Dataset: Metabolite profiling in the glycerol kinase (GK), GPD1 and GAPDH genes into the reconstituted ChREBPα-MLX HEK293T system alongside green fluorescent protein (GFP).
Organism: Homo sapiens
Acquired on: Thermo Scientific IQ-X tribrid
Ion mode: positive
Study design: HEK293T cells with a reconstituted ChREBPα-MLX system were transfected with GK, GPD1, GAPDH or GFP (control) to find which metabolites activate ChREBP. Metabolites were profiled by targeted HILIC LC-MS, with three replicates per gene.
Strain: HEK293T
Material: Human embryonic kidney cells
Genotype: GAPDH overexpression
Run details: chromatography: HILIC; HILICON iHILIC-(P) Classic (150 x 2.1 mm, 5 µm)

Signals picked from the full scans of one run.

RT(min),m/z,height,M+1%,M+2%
2.21,271.075,1.7e7,11,4
2.21,146.027,7.6e6,4,4
2.21,168.123,7.2e6,7,6
2.21,89.060,4.7e6,4,-
2.21,130.086,1.8e6,6,-
2.21,267.145,9.0e5,-,-
2.21,173.079,7.1e5,-,-
2.23,209.102,6.3e6,-,-
2.23,160.043,6.4e5,-,-
2.52,123.055,1.7e7,7,-
2.58,298.097,8.0e6,11,4
2.58,85.076,6.7e5,4,-
2.58,103.087,6.3e5,-,-
2.65,168.066,3.8e6,8,-
2.65,150.055,1.3e6,9,-
2.68,160.043,7.6e5,6,-
2.76,209.102,3.6e6,8,-
2.76,167.093,1.6e6,8,-
2.76,215.139,1.5e6,11,-
2.81,98.071,8.3e5,-,-
2.86,170.081,1.3e8,9,1
2.86,152.071,8.8e6,8,-
2.86,397.178,2.2e6,21,4
2.86,347.141,1.2e6,17,-
2.86,220.123,8.4e5,-,-
2.89,260.186,1.3e6,13,-
3.22,252.109,8.9e5,11,2
3.27,85.076,7.2e5,-,-
3.41,246.170,3.5e7,14,1
3.41,104.071,9.1e5,-,-
3.51,242.100,3.1e6,-,-
3.51,202.108,9.0e5,-,-
3.54,220.123,7.6e5,-,-
3.61,220.118,6.0e7,11,1
3.61,240.102,2.2e6,17,2
3.61,104.071,1.1e6,-,-
3.63,244.155,2.0e6,14,-
3.63,118.086,1.0e6,-,-
3.68,134.118,1.2e7,7,-
3.78,171.077,6.7e6,8,-
3.80,268.104,1.2e6,12,-
3.83,112.051,1.0e6,4,-
3.85,258.109,6.8e5,11,-
3.88,165.076,1.1e6,7,-
3.88,146.081,7.8e5,-,-
3.88,182.103,7.3e5,8,-
3.88,86.060,7.1e5,-,-
3.90,198.088,1.7e7,9,1
3.92,141.066,5.0e7,7,-
3.95,232.154,9.1e7,13,1
3.95,136.062,5.2e6,5,2
3.95,180.102,1.0e6,12,-
3.97,114.066,4.7e7,4,-
3.97,215.139,5.3e6,11,-
3.97,328.140,1.2e6,18,-
3.97,124.087,6.5e5,-,-
4.03,227.125,5.4e6,9,-
4.10,352.166,1.6e6,14,-
4.10,203.103,8.6e5,9,-
4.18,515.161,8.6e5,21,15
4.20,477.206,6.8e6,18,8
4.20,277.062,5.8e6,8,10
4.20,261.088,3.2e6,8,4
4.20,166.073,2.5e6,5,-
4.23,171.113,2.0e6,9,-
4.23,104.071,1.4e6,4,-
4.23,217.119,1.1e6,9,-
4.23,98.071,6.3e5,-,-
4.25,197.129,6.8e5,10,-
4.28,228.099,1.0e7,8,-
4.28,294.155,1.7e6,13,2
4.30,207.113,1.3e6,12,-
4.30,187.108,6.6e5,10,-
4.33,158.118,2.6e7,9,-
4.38,198.088,2.9e6,8,-
4.38,257.054,2.5e6,9,7
4.38,241.080,1.9e6,9,-
4.40,219.098,1.5e7,9,1
4.40,130.050,1.5e6,5,-
4.40,202.071,1.0e6,9,-
4.43,173.129,2.2e6,9,-
4.43,121.084,1.6e6,-,-
4.45,239.106,4.8e7,8,5
4.45,166.077,9.7e5,-,-
4.45,218.129,7.0e5,-,-
4.47,404.186,3.3e6,20,5
4.47,103.054,1.3e6,-,-
4.50,166.086,2.1e8,11,-
4.50,218.139,1.1e8,11,1
4.50,120.081,6.6e7,9,-
4.50,131.049,1.8e6,8,-
4.52,149.060,2.9e6,11,-
4.52,167.084,8.2e5,-,-
4.55,141.066,4.1e6,6,-
4.55,98.071,8.9e5,-,-
4.57,189.087,1.9e6,6,-
4.57,123.055,6.4e5,-,-
4.62,229.155,1.2e6,13,-
4.72,178.086,6.5e6,10,-
4.75,112.051,1.0e7,4,1
4.75,144.102,8.0e6,7,-
4.75,455.189,2.2e6,22,4
4.75,157.061,1.3e6,6,-
4.75,200.128,8.2e5,11,6
4.78,76.076,1.4e6,3,-
4.85,106.086,4.0e6,4,-
4.85,198.088,1.3e6,9,1
4.85,104.071,1.2e6,4,-
4.85,148.097,1.0e6,5,-
4.85,241.080,9.7e5,9,-
4.85,276.181,8.3e5,13,-
4.85,191.085,6.6e5,13,4
4.88,194.048,8.8e5,6,-
4.91,86.096,4.1e6,-,-
4.91,130.086,1.9e6,5,-
4.98,212.095,2.9e6,8,-
4.98,257.054,1.4e6,8,6
4.98,132.108,1.2e6,-,-
4.98,159.113,1.2e6,7,-
4.98,132.097,9.8e5,-,-
5.01,132.102,1.5e8,0,-
5.01,86.097,4.1e7,0,-
5.01,162.076,1.7e7,6,1
5.01,133.105,1.1e7,2,-
5.01,339.338,3.5e6,19,3
5.01,87.100,2.4e6,3,-
5.01,116.071,1.4e6,-,-
5.03,118.081,7.7e5,-,-
5.08,235.165,1.8e7,10,1
5.08,262.165,2.0e6,14,-
5.11,118.086,1.2e8,0,-
5.11,119.090,7.4e6,2,-
5.14,118.091,1.2e6,15,48
5.14,118.092,8.1e5,-,-
5.16,321.202,3.6e6,18,-
5.16,204.114,1.4e6,-,-
5.19,145.050,1.5e6,6,-
5.19,85.029,1.1e6,-,-
5.21,204.123,3.3e8,11,1
5.21,86.096,3.9e7,-,-
5.21,186.113,1.6e6,7,-
5.21,205.121,1.4e6,-,-
5.21,132.107,1.3e6,-,-
5.21,407.239,9.7e5,-,-
5.21,130.086,8.0e5,-,-
5.24,132.108,8.8e5,-,-
5.26,150.058,2.1e6,-,-
5.26,86.098,7.2e5,9,7
5.29,132.102,1.3e8,0,-
5.29,86.097,4.3e7,0,-
5.29,133.105,9.0e6,2,-
5.29,152.057,8.1e5,-,-
5.31,87.100,2.7e6,2,-
5.34,239.106,1.3e6,8,5
5.39,187.108,1.1e6,9,-
5.39,102.055,7.5e5,-,-
5.39,217.119,7.2e5,13,-
5.42,150.059,5.3e7,5,5
5.42,212.095,8.9e6,7,5
5.42,104.053,6.0e6,4,4
5.42,189.087,5.0e6,8,1
5.42,148.043,2.5e6,4,14
5.42,172.061,1.2e6,8,-
5.42,166.054,1.1e6,6,4
5.42,104.071,8.8e5,-,-
5.44,228.100,1.5e7,7,1
5.44,133.032,1.1e7,5,4
5.44,171.113,1.1e6,10,-
5.47,177.070,3.0e6,6,5
5.47,213.124,1.4e6,12,-
5.52,248.150,7.1e6,11,1
5.52,159.092,1.9e6,-,-
5.52,186.113,1.6e6,9,-
5.57,130.050,2.1e6,5,-
5.57,112.051,2.0e6,5,4
5.57,244.093,1.5e6,9,-
5.57,205.083,1.5e6,8,1
5.57,138.055,1.1e6,-,-
5.59,205.097,2.1e7,12,1
5.59,188.071,1.3e7,11,1
5.59,159.092,4.2e6,10,-
5.59,221.092,9.4e5,-,-
5.62,243.053,1.5e6,12,7
5.64,160.108,1.7e6,7,2
5.67,280.140,1.3e6,12,-
5.70,104.071,4.2e6,5,-
5.70,170.118,7.0e5,10,-
5.70,223.108,6.9e5,12,-
5.72,157.061,3.7e6,6,1
5.72,178.087,3.5e6,10,-
5.72,232.118,8.5e5,11,-
5.78,132.102,5.4e6,-,-
5.78,713.068,1.1e6,9,-
5.78,258.109,1.0e6,12,-
5.78,239.106,6.3e5,-,-
5.83,194.048,9.9e6,6,4
5.83,146.027,8.9e5,5,4
5.83,176.038,8.7e5,-,-
5.85,148.097,1.7e6,6,-
5.85,155.011,1.3e6,3,-
5.85,135.065,9.6e5,6,-
5.85,99.044,7.8e5,5,-
5.85,117.055,7.5e5,-,-
5.88,166.073,2.3e6,6,-
5.88,72.081,2.1e6,-,-
5.88,153.076,7.2e5,5,-
5.88,175.058,6.8e5,5,-
5.93,218.114,6.4e5,7,-
5.96,130.086,2.5e6,5,-
5.96,118.088,8.6e5,11,12
5.98,118.086,6.1e7,0,-
5.98,72.081,1.7e7,5,-
5.98,119.090,3.9e6,3,-
6.01,70.065,2.1e6,-,-
6.01,240.109,9.1e5,-,-
6.06,116.071,2.6e8,-,-
6.06,127.050,1.4e6,-,-
6.11,116.071,1.1e9,0,1
6.13,117.074,7.2e7,2,1
6.13,70.065,6.5e7,5,-
6.13,368.167,5.3e6,24,11
6.13,194.048,1.7e6,-,-
6.13,138.053,9.0e5,-,-
6.13,483.230,7.5e5,-,-
6.16,114.066,1.9e6,-,-
6.16,144.982,1.7e6,-,-
6.16,171.149,1.4e6,-,-
6.16,128.071,1.1e6,-,-
6.16,130.086,1.0e6,-,-
6.16,231.134,8.3e5,-,-
6.16,115.742,7.2e5,-,-
6.16,322.055,7.2e5,-,-
6.16,116.401,6.9e5,-,-
6.18,116.071,1.1e9,0,1
6.18,157.097,6.7e6,-,-
6.18,304.133,1.6e6,-,-
6.18,131.082,1.2e6,-,-
6.18,250.051,8.7e5,-,-
6.21,277.085,3.7e6,-,-
6.25,70.065,8.7e6,-,-
6.25,170.093,7.3e6,7,-
6.25,173.092,1.4e6,8,-
6.25,156.102,1.2e6,12,-
6.25,124.087,6.9e5,6,-
6.28,203.053,1.1e6,-,-
6.28,224.059,8.4e5,6,-
6.28,145.050,7.8e5,-,-
6.30,180.087,2.0e6,5,-
6.30,85.028,1.0e6,3,-
6.30,127.039,8.0e5,-,-
6.41,179.041,7.3e5,-,-
6.41,177.044,6.2e5,-,-
6.43,362.102,2.9e6,-,-
6.43,713.068,2.9e6,9,81
6.43,711.071,2.4e6,11,-
6.43,132.102,2.2e6,-,-
6.43,350.102,1.7e6,10,-
6.43,717.062,1.4e6,7,44
6.43,709.074,1.4e6,-,-
6.43,279.047,1.4e6,8,8
6.43,289.049,1.3e6,-,-
6.43,192.087,1.0e6,7,-
6.43,159.077,8.9e5,7,-
6.43,344.135,7.9e5,11,-
6.43,130.050,7.2e5,-,-
6.46,170.093,1.4e7,7,-
6.46,165.055,1.2e7,10,4
6.46,247.058,9.1e6,6,-
6.46,136.076,8.1e6,8,-
6.46,132.066,3.0e6,-,-
6.46,428.132,1.3e6,-,-
6.46,174.033,1.3e6,-,-
6.46,198.089,1.3e6,-,-
6.46,114.055,9.8e5,-,-
6.46,147.044,7.5e5,-,-
6.46,285.014,7.3e5,-,-
6.48,182.081,8.0e7,10,-
6.48,118.086,3.0e6,-,-
6.48,189.124,2.9e6,8,-
6.48,380.113,7.9e5,13,-
6.55,162.113,4.1e8,8,1
6.55,163.110,1.5e6,-,-
6.55,133.061,1.5e6,-,-
6.55,213.099,1.2e6,-,-
6.55,103.039,9.6e5,-,-
6.55,146.081,8.3e5,-,-
6.55,98.071,7.8e5,-,-
6.55,268.104,7.1e5,-,-
6.58,90.091,6.8e5,-,-
6.60,282.119,6.3e6,11,2
6.60,178.071,4.1e6,7,-
6.60,263.070,3.0e6,-,-
6.60,166.053,2.4e6,-,-
6.60,147.022,2.3e6,-,-
6.60,252.108,1.7e6,-,-
6.63,274.092,1.6e6,12,-
6.63,262.129,1.2e6,11,-
6.63,348.070,9.7e5,16,-
6.65,310.114,3.3e6,10,3
6.65,292.103,1.3e6,13,-
6.68,349.118,2.2e7,13,4
6.68,87.044,9.4e5,-,-
6.68,146.125,7.0e5,-,-
6.68,146.112,6.8e5,-,-
6.70,146.118,1.1e8,8,-
6.70,160.133,4.1e7,9,-
6.70,144.102,7.4e6,6,13
6.70,104.071,4.8e6,5,-
6.70,129.066,3.0e6,4,-
6.70,322.107,1.4e6,-,-
6.70,304.097,1.3e6,11,-
6.70,293.064,8.4e5,8,-
6.70,371.114,7.3e5,15,-
6.78,118.086,2.1e7,5,-
6.78,175.108,5.5e6,6,-
6.78,100.076,1.7e6,6,-
6.78,148.097,7.8e5,7,-
6.81,176.092,3.9e6,7,-
6.81,118.123,1.4e6,8,-
6.81,156.102,1.1e6,9,-
6.81,87.044,1.1e6,5,-
6.81,295.096,1.1e6,10,-
6.81,171.113,1.0e6,8,-
6.81,132.066,7.1e5,-,-
6.83,151.054,1.4e6,-,-
6.83,131.082,8.4e5,-,-
6.86,117.066,9.0e6,4,-
6.86,189.087,7.3e6,8,-
6.86,284.080,3.4e6,9,4
6.86,229.119,1.1e6,11,-
6.89,228.100,1.3e7,7,1
6.89,90.055,1.8e6,-,-
6.89,132.102,1.2e6,-,-
6.89,74.060,6.7e5,-,-
6.91,126.022,7.4e7,0,5
6.91,251.037,1.7e7,4,8
6.91,501.067,3.8e6,13,16
6.91,626.081,2.4e6,18,21
6.91,376.052,1.9e6,-,-
6.91,127.025,1.5e6,-,-
6.91,204.098,1.1e6,-,-
6.91,143.049,1.0e6,-,-
6.91,108.011,1.0e6,-,-
6.91,751.096,8.3e5,14,29
6.91,876.110,6.7e5,22,33
6.96,74.060,9.9e6,4,-
6.96,495.110,1.6e6,14,13
6.96,104.071,1.5e6,-,-
6.96,620.125,8.0e5,19,18
6.96,120.069,7.1e5,14,75
6.99,245.080,1.9e6,6,4
7.01,120.066,7.7e7,0,1
7.01,102.055,1.8e7,4,-
7.01,121.069,3.7e6,2,1
7.04,74.060,1.1e7,4,-
7.04,212.095,4.0e6,-,-
7.04,104.071,1.5e6,-,-
7.06,188.103,7.3e6,7,-
7.06,385.130,2.2e6,14,3
7.06,318.130,1.2e6,12,-
7.06,252.108,1.0e6,9,-
7.11,162.113,2.1e6,7,-
7.11,343.235,1.8e6,17,-
7.14,172.121,6.2e5,18,-
7.16,250.086,9.6e5,8,4
7.19,309.130,1.1e7,12,2
7.19,347.086,1.7e6,15,7
7.19,272.080,1.1e6,9,-
7.19,331.112,8.9e5,12,-
7.19,321.123,6.6e5,9,4
7.22,147.077,7.7e5,5,-
7.22,72.081,7.3e5,-,-
7.24,132.066,3.0e7,5,1
7.24,170.058,2.4e7,4,1
7.24,339.109,1.9e6,10,-
7.24,86.060,1.4e6,6,-
7.24,238.092,1.1e6,15,-
7.24,248.035,6.9e5,-,-
7.27,258.091,6.9e5,-,-
7.29,156.077,1.3e8,6,-
7.29,90.055,5.6e7,3,-
7.29,288.075,1.2e7,9,3
7.29,110.071,6.9e6,6,-
7.29,118.086,2.2e6,7,-
7.29,325.128,2.0e6,18,-
7.29,138.066,2.0e6,-,-
7.29,157.074,1.4e6,-,-
7.29,247.140,1.2e6,-,-
7.29,251.124,9.2e5,-,-
7.29,111.055,8.8e5,-,-
7.29,270.064,8.2e5,-,-
7.29,251.070,7.2e5,-,-
7.29,326.031,6.5e5,-,-
7.37,90.055,3.5e7,-,-
7.37,133.074,3.8e6,4,-
7.37,666.133,2.3e6,28,7
7.37,98.071,9.5e5,-,-
7.39,132.077,3.4e8,5,-
7.39,263.147,1.8e7,8,1
7.39,170.033,8.0e5,-,-
